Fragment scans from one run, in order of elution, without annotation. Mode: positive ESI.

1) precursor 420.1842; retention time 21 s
403.1893 100
403.1543 53
385.3057 8
385.2162 18
385.1771 65
385.1412 40
367.1686 16
343.1702 17
325.1523 8
325.0357 9
183.0971 11
171.1356 15
169.0840 20
127.0747 8
125.0585 11
123.0774 15
97.0638 8
88.1115 11

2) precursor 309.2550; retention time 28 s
309.2538 100
292.2027 10
291.2102 1
291.1896 1
236.1639 30
218.1371 1
209.1289 1
208.1690 2
170.1150 3
125.0978 1
123.1153 12
110.0594 1
84.0803 1
81.0686 2

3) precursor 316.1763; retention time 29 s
316.1777 100
299.1862 33
299.1520 59
281.2096 23
281.1767 17
281.1420 25
267.1580 10
263.2009 11
263.1660 12
253.1439 13
249.1463 9
245.1523 10
239.1275 13
221.1168 11
175.1129 9
123.0791 15
111.0454 12
88.1124 18

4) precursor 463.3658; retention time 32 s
463.3640 100
376.2601 11
88.1124 58

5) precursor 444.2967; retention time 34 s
444.3018 100
427.3759 3
427.2860 5
427.2620 3
427.2380 3
427.2198 4
409.2857 5
409.2609 2
409.2433 2
409.2074 5
376.2604 63
373.2742 2
369.1924 3
197.1257 4
139.0796 3
102.1297 2
88.1115 2
69.0466 6

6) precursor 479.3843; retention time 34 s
479.3833 100
477.8386 1
477.8185 1
462.2964 2
462.2655 1
461.3338 1
444.2766 3
426.2930 1
419.3595 1
398.2419 1
393.1773 1
377.2655 1
376.2637 7
317.2203 1
104.1353 1
103.1311 8
102.1289 14
59.0644 1

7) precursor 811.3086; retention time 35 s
811.3151 16
751.5090 3
626.5280 1
436.3215 33
435.3197 42
434.3153 18
425.1377 100
423.7922 1
409.1654 2
393.2898 1
377.2716 2
376.2657 5

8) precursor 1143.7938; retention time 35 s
1143.7987 23
769.5415 1
768.5417 89
751.5135 39
394.2926 1
393.2870 100
376.2598 67

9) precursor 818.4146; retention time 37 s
818.4169 49
432.2392 52
415.2125 100
404.2079 15
398.2398 1
397.2043 1
387.1818 25
295.1160 1
281.1373 5
267.1246 2
135.0796 3
119.0850 10
105.0700 1

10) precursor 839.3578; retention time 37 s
839.3460 4
464.3692 100
463.3654 83
453.1675 19
425.1375 5
376.2583 1
88.1131 3

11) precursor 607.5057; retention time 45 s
607.5073 100
590.3582 1
572.3524 1
547.2886 1
545.2283 1
527.4347 1
510.4422 1
487.2617 1
378.2562 1
377.2665 1
376.2617 1
337.1034 4
335.1251 1
232.2543 15
231.2514 43
230.2474 39
227.1412 1
59.0609 1

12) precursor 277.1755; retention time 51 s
277.1790 100
260.1602 10
259.1704 9
242.1652 9
235.1913 13
235.1708 10
235.1217 10
221.1170 42
179.1026 9
165.0558 12
161.0967 7
158.0109 17
157.0184 19
147.0789 7
137.0572 7
119.0841 7
98.9754 24
59.0634 8

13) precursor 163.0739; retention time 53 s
163.0751 100
147.0935 2
121.1013 2
105.0334 100
102.9670 3
77.0623 1
77.0401 52
58.9805 1
51.0271 2
50.0188 2

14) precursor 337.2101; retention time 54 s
320.2268 2
319.2779 3
319.2514 1
319.2292 2
305.2001 2
295.2119 1
291.1589 1
279.1006 1
279.0835 1
277.2336 1
277.2130 2
254.1579 2
249.1471 2
220.1004 1
191.1032 1
149.1337 1
119.0871 2
59.0629 100

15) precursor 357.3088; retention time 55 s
357.3075 100
341.0910 9
340.3345 3
340.1867 5
339.2762 32
339.2587 5
321.2809 7
304.2379 5
297.2585 11
280.2422 14
280.1943 9
256.9614 7
174.0925 4
157.0935 5
113.0633 6
97.0634 4
88.1126 8
59.0629 94

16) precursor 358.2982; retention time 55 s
358.2929 25
341.2664 18
341.2305 19
341.0932 100
323.2619 14
313.1413 5
309.2406 5
309.2022 10
305.2462 7
291.1918 6
281.2140 13
277.1864 5
256.9622 22
167.0824 5
121.0985 4
109.1050 5
88.1145 6
59.0629 5

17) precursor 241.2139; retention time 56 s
241.2154 21
224.1580 5
223.1658 4
209.1833 5
209.1606 5
205.1607 3
200.0597 11
200.0223 8
195.1810 5
181.0594 4
181.0310 7
180.9757 17
159.0305 17
158.9974 16
140.0014 43
98.9756 100
67.0538 4
54.9875 4

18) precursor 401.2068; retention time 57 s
401.2110 100
384.3029 2
383.3305 4
366.3103 2
365.2907 1
341.0914 6
333.2593 2
319.2324 1
300.1906 2
274.2183 2
187.1106 2
173.1011 1
159.1208 1
125.1028 1
109.0990 2
89.1155 9
88.1130 23
59.0632 57

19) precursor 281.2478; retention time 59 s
281.2458 24
263.2291 3
207.0904 17
206.0893 8
205.0868 5
151.0277 100
150.0245 82
149.1312 2
149.0216 56
147.1183 2
123.0354 5
122.0305 4
121.1013 4
121.0277 4
109.1010 3
109.0651 3
84.0814 3
67.0553 2

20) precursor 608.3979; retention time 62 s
608.3924 33
591.3643 2
467.3031 2
335.2177 1
335.1259 39
330.1690 8
313.1425 58
296.2549 100
279.1602 12
274.2741 3
239.0714 3
205.0853 13
149.0223 15
91.0541 5

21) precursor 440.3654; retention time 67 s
423.3299 100
423.2943 14
423.2431 24
423.2198 9
422.2749 15
405.3347 21
405.2998 16
405.2420 7
387.2892 12
380.2231 7
339.2256 8
311.1137 13
299.2577 18
283.1732 17
198.9901 27
180.9794 30
88.1131 7
71.0877 7

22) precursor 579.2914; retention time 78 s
579.2990 20
519.1580 2
301.1394 100

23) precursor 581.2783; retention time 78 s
581.2795 100
523.4149 1
521.3141 1
520.1607 1
501.3810 9
477.1193 1
461.1558 1
443.3330 4
440.3195 1
399.3284 1
339.2926 1
303.1448 4
302.1438 5
301.1469 4
280.1538 1
59.0626 7

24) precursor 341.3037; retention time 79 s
324.2134 7
323.2881 17
323.2109 4
309.2393 4
305.2854 5
301.1548 8
301.1390 15
282.2514 100
281.2466 20
229.0350 5
228.0996 8
214.1881 4
165.1629 4
165.0653 4
152.0639 6
135.1128 6
69.0717 4
59.0631 4

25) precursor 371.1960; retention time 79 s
371.1987 78
354.2587 11
354.2274 4
354.1729 5
353.3248 12
334.7781 4
307.2272 2
282.2460 5
272.2523 3
268.9803 10
268.2728 6
259.1965 3
129.0531 6
123.1146 3
123.0838 4
111.0433 3
81.0734 3
59.0619 100

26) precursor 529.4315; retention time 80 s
529.4319 62
520.8727 2
512.3751 1
512.3029 3
471.3786 6
451.1433 1
389.2845 1
389.2664 4
388.2914 100
387.2875 14
340.2973 5
228.1964 1
177.1079 1
59.0630 6

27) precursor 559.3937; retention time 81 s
559.3973 100
499.2622 1
499.1676 1
497.1861 1
412.3058 1
301.1383 2
88.1126 5
71.0634 2
59.0623 9

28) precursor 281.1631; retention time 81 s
281.1646 27
264.1534 2
263.2103 3
253.2449 2
207.0909 17
206.0928 3
206.0802 2
205.0858 4
198.1244 2
198.0896 4
197.0948 2
151.0270 100
150.0255 85
149.0222 56
122.0332 6
121.0297 5
93.0357 2
84.0824 2

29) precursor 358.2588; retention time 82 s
358.2568 33
341.2976 14
341.2654 8
341.0923 46
323.2933 12
309.2063 100
281.2107 45
277.1818 5
269.2456 10
256.9653 9
253.1440 21
249.1863 12
221.1163 18
193.1216 15
179.1032 5
175.1091 6
165.0551 8
115.0375 8

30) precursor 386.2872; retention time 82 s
386.2892 76
369.3033 36
369.2834 8
369.2524 20
369.1260 100
351.2986 31
337.2698 30
327.0805 87
326.2051 22
309.2793 10
291.2662 22
233.0396 7
191.1731 8
181.1647 7
163.1470 8
95.0874 7
88.1127 13
59.0624 12

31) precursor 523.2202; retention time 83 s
523.2261 100
506.4076 6
463.3132 19
463.2847 11
463.2239 6
463.1784 13
445.1828 32
405.1718 5
405.1484 33
405.1269 5
349.2408 1
287.0634 8
149.0248 3
125.1074 1
119.0828 2
59.0647 3

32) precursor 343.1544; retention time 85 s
327.0764 5
326.3088 8
326.2811 19
325.2653 6
308.2821 16
308.2578 12
302.1445 100
301.1403 10
290.2564 6
284.2967 5
284.1534 4
256.2664 9
256.1720 6
163.0748 27
149.1361 6
105.0331 6
59.0676 4
59.0626 6

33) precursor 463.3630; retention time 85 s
463.3626 100
455.3325 2
454.8352 3
454.8129 2
446.3093 3
446.2258 1
446.1215 2
445.3795 2
445.3318 2
428.3111 2
428.2912 2
403.1340 2
376.2687 4
362.2250 1
302.2166 2
301.1502 3
301.1303 2
88.1136 15

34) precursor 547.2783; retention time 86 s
547.2824 100
530.3769 57
530.3044 5
529.3584 4
528.6919 4
425.1722 3
404.2336 12
403.2435 7
336.2686 7
292.2364 10
291.2332 9
248.2113 6
247.2060 3
185.0733 5
184.0741 22
165.0921 3
89.0592 4
59.0625 11

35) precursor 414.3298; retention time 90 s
414.3322 100
397.3033 73
396.3099 2
379.3016 12
361.3116 3
361.2743 2
283.2412 6
271.2073 3
271.1554 23
253.1965 8
215.1744 2
171.1119 2
165.0888 4
161.1338 2
133.0932 2
121.0635 4
102.1254 2
88.1125 2

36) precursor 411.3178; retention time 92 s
394.3402 28
393.3563 22
393.3326 28
393.2871 100
393.2568 28
375.3119 22
353.2518 21
351.2200 21
351.1936 48
347.2728 32
311.2379 25
301.1714 20
293.1817 56
293.1653 34
282.2812 19
133.0892 23
123.1154 25
59.0621 55

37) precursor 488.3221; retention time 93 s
471.3663 6
471.3397 6
471.2943 8
471.2472 5
453.3535 32
445.2291 6
411.2905 5
408.3717 59
407.3214 6
391.3427 100
350.0836 5
313.2693 8
303.3061 5
210.1203 4
195.1207 7
177.1133 8
133.0871 6
59.0616 8

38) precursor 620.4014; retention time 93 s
620.3947 32
560.3050 2
540.4454 100
523.4207 27
504.2948 1
479.3271 1
329.3052 1
327.2013 2
285.2790 2
184.0701 2
177.1118 2
133.0846 2
89.0608 1

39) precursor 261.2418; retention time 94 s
261.2391 80
244.2009 34
226.1737 17
226.1419 9
220.0985 26
219.1365 13
201.0628 8
200.0584 12
160.0393 33
159.9985 32
159.0293 9
158.9909 20
141.0031 33
139.9996 57
107.0707 25
100.0381 9
99.9778 58
98.9755 100

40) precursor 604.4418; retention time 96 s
604.4349 100
587.4113 13
587.3864 6
587.3340 4
569.4158 3
569.3850 3
569.3416 3
544.3416 5
519.3207 6
460.2514 3
447.2522 4
441.3178 15
326.2663 2
325.2890 3
305.2452 5
273.0304 3
184.0707 3
183.1013 3

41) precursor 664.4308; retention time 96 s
646.3438 7
606.4188 5
584.4760 100
567.4442 16
560.2999 4
549.5013 6
549.4844 10
544.3166 3
522.3610 3
518.3449 3
518.3126 3
504.2801 3
386.1515 3
364.2694 3
302.3045 7
274.2802 5
184.0740 10
132.1424 3

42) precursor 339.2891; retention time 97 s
339.2909 100
322.2046 14
321.2836 66
321.2223 16
297.1948 16
293.2081 13
279.2331 24
279.2061 19
279.1937 24
261.2446 12
256.9744 15
256.9628 23
256.0940 12
219.0174 20
158.9957 30
109.0990 12
59.0641 42
55.0568 13

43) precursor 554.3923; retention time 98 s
554.3990 22
537.4326 1
501.3872 2
496.3370 100
494.2390 1
492.2258 1
478.3505 1
478.3276 3
431.1807 1
413.3067 17
413.2622 1
300.1949 4
299.1940 3
279.1563 1
184.0727 9
104.1044 1

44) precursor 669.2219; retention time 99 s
669.2235 74
652.4822 1
651.4738 2
651.3869 5
651.3656 2
611.2192 2
611.1719 100
609.2441 2
547.4064 3
424.1288 90
422.7897 3
367.1974 13
303.0730 1
302.3016 1
247.0749 2
184.0742 1
59.0625 9

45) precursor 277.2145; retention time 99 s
259.2360 14
241.2103 26
235.1814 100
235.1566 39
221.1247 13
218.1378 60
217.0343 31
161.0973 16
158.0107 41
157.0546 42
157.0132 63
155.0772 10
133.0988 10
132.0880 10
119.0004 14
98.9786 64
69.0736 14
59.0609 42

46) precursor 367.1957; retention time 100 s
367.1945 100
350.2935 2
349.3079 4
335.2739 2
309.2547 2
308.1548 3
301.1330 2
280.0935 2
279.0959 1
231.0746 1
219.0639 2
191.0370 1
151.0030 2
149.0214 1
145.0316 1
119.0148 1
89.1162 9
88.1122 22

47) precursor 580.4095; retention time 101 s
522.3521 100
520.6985 1
504.3481 7
439.3458 3
439.3149 4
437.1868 2
436.2886 2
417.3237 2
399.3291 2
381.3129 2
364.2602 2
302.3047 12
302.1433 34
301.1404 36
285.2449 3
279.1714 1
184.0719 19
104.1056 2

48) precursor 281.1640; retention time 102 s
281.1644 32
263.2445 2
263.2136 2
239.1399 2
207.0918 17
206.0881 6
205.0872 5
198.1255 2
151.0273 100
150.0258 79
149.0226 53
123.0314 2
122.0303 5
121.0275 2
93.0345 2
84.0837 2
65.0401 2
57.0728 2

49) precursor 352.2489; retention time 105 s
352.2533 100
335.2935 71
335.2039 8
317.2725 12
317.2360 8
317.1674 9
311.1476 6
310.1818 5
293.1778 51
292.2599 6
285.2230 7
201.1560 6
194.1175 14
165.1116 10
145.1269 7
131.0683 5
74.0972 96
59.0632 14

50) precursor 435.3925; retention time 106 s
435.3937 100
418.3424 2
417.3423 3
417.2990 3
403.2830 1
401.3410 2
400.3268 4
399.3304 1
383.3282 4
382.3161 1
376.2677 2
375.1767 5
365.3085 1
362.3043 15
296.2574 3
157.0836 1
123.1149 4
59.0626 2

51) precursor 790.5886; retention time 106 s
790.5859 100
773.5549 5
772.5403 1
772.4740 2
746.4272 1
730.3630 1
605.5498 23
591.3680 1
346.3309 1
271.2644 1
221.1323 1
184.0719 1
177.1109 1
133.0861 1

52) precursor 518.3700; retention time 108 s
518.3705 100
501.3705 2
501.3395 6
501.2723 1
483.3703 6
475.2172 1
459.2436 4
459.2198 1
458.2889 1
457.2209 1
457.2013 6
441.3206 14
441.3010 3
437.3173 1
381.2989 59
377.3037 10
265.2522 2
159.0634 32

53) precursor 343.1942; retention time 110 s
343.1920 100
326.3134 1
326.2837 2
325.2744 1
302.1434 18
301.2300 1
301.1444 4
284.2673 24
284.1718 1
283.2602 5
283.1739 1
245.0829 1
193.0574 1
165.0168 1
163.0746 3
111.9839 1
105.0317 1
59.0603 1

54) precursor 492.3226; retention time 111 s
475.3678 3
475.3013 100
475.1862 5
451.3362 3
451.2926 6
434.3553 4
433.2681 14
419.2672 5
419.2326 41
411.1059 4
363.1729 66
362.1851 3
307.1069 31
251.0470 20
214.2577 3
163.0136 7
102.1262 4
86.0965 5

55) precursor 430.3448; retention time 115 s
430.3506 73
413.3575 15
413.3134 60
413.2752 7
412.3120 51
395.3706 9
395.3448 7
395.3044 30
381.3034 14
377.3244 10
370.2111 100
363.2834 8
331.2608 8
311.2856 28
310.2839 11
293.1905 16
293.1736 16
59.0616 13

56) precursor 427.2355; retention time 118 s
410.3355 3
410.2899 2
409.3450 4
409.2936 3
409.2208 2
395.2854 1
392.3528 1
383.2012 1
369.2261 2
369.1916 2
367.2612 1
367.2160 28
349.1949 3
307.1952 18
293.1778 100
149.0184 1
105.0295 1
59.0639 2

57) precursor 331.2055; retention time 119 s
316.1832 24
314.2752 10
314.1480 100
313.2659 14
296.2740 6
240.0736 6
239.2328 6
237.1205 4
206.0880 26
205.0867 29
203.1757 4
176.9864 6
150.0258 55
149.0224 58
119.0840 6
98.9823 9
92.0579 21
91.0549 32

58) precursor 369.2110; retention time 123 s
369.2103 100
352.3145 2
337.2680 2
324.3247 1
319.2618 1
313.1353 2
310.2833 4
310.1931 1
309.2708 3
273.1165 2
269.2230 2
233.0984 1
233.0814 2
223.1586 2
123.1196 1
110.9779 1
88.1103 1
59.0613 1

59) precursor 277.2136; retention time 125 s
277.2105 100
260.1547 8
260.1408 3
259.1989 3
235.1954 6
235.1836 8
235.1309 4
234.1866 3
221.1129 4
217.0457 7
161.0869 4
159.0013 3
158.0134 15
157.0161 14
150.1018 4
149.0204 5
98.9740 15
59.0564 3

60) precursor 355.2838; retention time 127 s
355.2825 100
337.3191 4
337.2721 11
296.1987 3
295.1927 76
279.1550 2
263.2374 12
255.1325 3
245.2279 7
165.1292 1
161.1339 1
149.0222 6
147.1151 2
123.1215 2
121.1027 2
107.0807 2
95.0858 1
81.0718 3

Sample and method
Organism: Mus musculus
Method: QTOF positive mode
Treatment: adipocyte conditioned medium, BSA
Genotype: RAGE knockout
Material: macrophages
Study: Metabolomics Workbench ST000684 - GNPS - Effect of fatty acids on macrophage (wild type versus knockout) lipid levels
